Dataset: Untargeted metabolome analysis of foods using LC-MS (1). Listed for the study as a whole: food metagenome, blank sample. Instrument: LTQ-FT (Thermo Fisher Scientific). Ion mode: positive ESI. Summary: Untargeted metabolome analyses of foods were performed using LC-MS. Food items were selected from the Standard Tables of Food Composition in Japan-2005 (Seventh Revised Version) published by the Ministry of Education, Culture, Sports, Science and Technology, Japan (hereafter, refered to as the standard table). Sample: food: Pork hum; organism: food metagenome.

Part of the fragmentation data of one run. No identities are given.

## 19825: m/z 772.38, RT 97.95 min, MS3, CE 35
283.37: 81
491.69: 79
586.98: 40
596.65: 98
613.58: 99
631.56: 721
694.25: 55
736.46: 69
754.42: 999

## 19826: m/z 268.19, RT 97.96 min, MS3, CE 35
212.02: 999
252.46: 308

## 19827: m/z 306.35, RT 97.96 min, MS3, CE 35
97.98: 170
149.01: 239
190.73: 714
210.53: 999
238.08: 884
278.35: 427
304.33: 609

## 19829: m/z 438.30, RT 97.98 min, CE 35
266.27: 37
284.37: 198
420.39: 999

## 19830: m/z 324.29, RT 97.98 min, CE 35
105.14: 45
158.09: 94
165.20: 109
175.05: 60
228.30: 65
238.23: 44
240.38: 84
245.27: 303
263.36: 317
264.36: 48
268.19: 999
269.29: 56
306.41: 613
307.36: 700

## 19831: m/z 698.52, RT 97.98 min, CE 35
258.26: 194
277.27: 231
311.57: 510
332.96: 210
441.45: 227
454.10: 202
459.21: 304
507.30: 213
531.37: 227
551.44: 188
583.53: 245
679.77: 183
680.44: 334
681.54: 999

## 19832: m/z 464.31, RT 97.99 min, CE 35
237.62: 23
270.65: 26
310.36: 85
336.04: 23
374.24: 38
423.18: 146
448.29: 999

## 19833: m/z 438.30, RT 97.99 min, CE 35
267.32: 39
284.33: 195
285.45: 260
358.65: 25
365.35: 27
420.35: 679
421.42: 999

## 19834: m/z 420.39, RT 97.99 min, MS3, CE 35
266.32: 999

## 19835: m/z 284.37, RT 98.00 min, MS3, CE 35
96.19: 98
97.03: 155
110.90: 99
112.00: 23
229.03: 120
240.45: 332
266.44: 999

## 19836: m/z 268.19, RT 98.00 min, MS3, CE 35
212.05: 999
252.27: 105

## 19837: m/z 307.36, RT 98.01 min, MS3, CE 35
92.76: 65
125.08: 30
137.07: 162
147.11: 279
151.23: 144
169.06: 87
173.04: 169
191.50: 33
202.94: 119
223.31: 162
245.33: 999
263.52: 136
289.45: 109

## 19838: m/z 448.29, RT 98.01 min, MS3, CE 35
274.82: 54
292.42: 549
293.38: 117
294.37: 999
356.39: 37
430.17: 83

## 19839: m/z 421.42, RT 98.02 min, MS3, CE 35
266.63: 475
267.45: 999
403.71: 38

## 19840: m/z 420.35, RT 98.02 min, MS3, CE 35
266.34: 999
267.47: 40

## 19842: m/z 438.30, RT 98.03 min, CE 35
266.25: 38
284.34: 307
364.42: 21
395.19: 21
420.29: 999

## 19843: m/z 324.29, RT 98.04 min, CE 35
172.08: 44
175.16: 44
179.02: 43
212.17: 48
228.29: 44
240.21: 51
242.28: 41
245.20: 454
254.10: 47
263.16: 305
265.12: 34
268.13: 931
306.31: 999
307.28: 891

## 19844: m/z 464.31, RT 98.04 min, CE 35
173.02: 30
292.39: 32
310.43: 254
446.37: 999

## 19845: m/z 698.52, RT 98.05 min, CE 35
254.89: 505
268.39: 868
269.39: 668
307.04: 554
331.57: 488
485.64: 465
529.16: 703
533.40: 478
572.48: 999
586.90: 415
625.05: 739
645.81: 756
655.52: 579
681.39: 695

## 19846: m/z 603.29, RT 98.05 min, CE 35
171.16: 310
269.40: 717
287.33: 999
361.35: 220
375.36: 101
427.12: 402
441.18: 176
461.80: 122
554.04: 101
585.30: 691

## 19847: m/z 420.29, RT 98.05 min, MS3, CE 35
266.36: 999

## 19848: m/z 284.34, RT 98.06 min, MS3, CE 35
83.73: 90
240.35: 139
266.27: 999
281.55: 190

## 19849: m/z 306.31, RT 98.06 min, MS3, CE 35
224.30: 181
288.13: 999

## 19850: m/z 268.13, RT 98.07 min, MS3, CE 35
212.10: 999
251.90: 39

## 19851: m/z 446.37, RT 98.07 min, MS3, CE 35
194.19: 23
292.45: 999

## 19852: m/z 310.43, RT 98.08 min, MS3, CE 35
80.92: 272
88.06: 449
93.03: 341
114.13: 999
292.61: 539

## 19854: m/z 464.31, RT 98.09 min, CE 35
292.43: 71
310.30: 417
373.16: 22
390.31: 24
445.85: 71
446.45: 999

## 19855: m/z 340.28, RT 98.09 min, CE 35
107.06: 66
109.09: 53
126.75: 55
154.06: 99
163.16: 120
165.14: 69
175.19: 70
181.85: 46
245.23: 517
263.23: 999
280.29: 410
298.39: 787
304.42: 134
322.33: 776

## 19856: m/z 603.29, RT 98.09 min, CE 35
269.43: 448
287.24: 444
310.93: 101
317.21: 272
319.96: 165
335.31: 82
343.39: 110
361.36: 999
399.10: 137
441.39: 147
475.42: 126
553.50: 380
561.42: 258
583.21: 178

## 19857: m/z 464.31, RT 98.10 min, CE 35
175.15: 44
282.66: 67
292.86: 33
312.38: 75
325.23: 36
389.44: 62
404.88: 25
422.83: 67
423.44: 138
439.30: 32
446.58: 37
448.26: 999
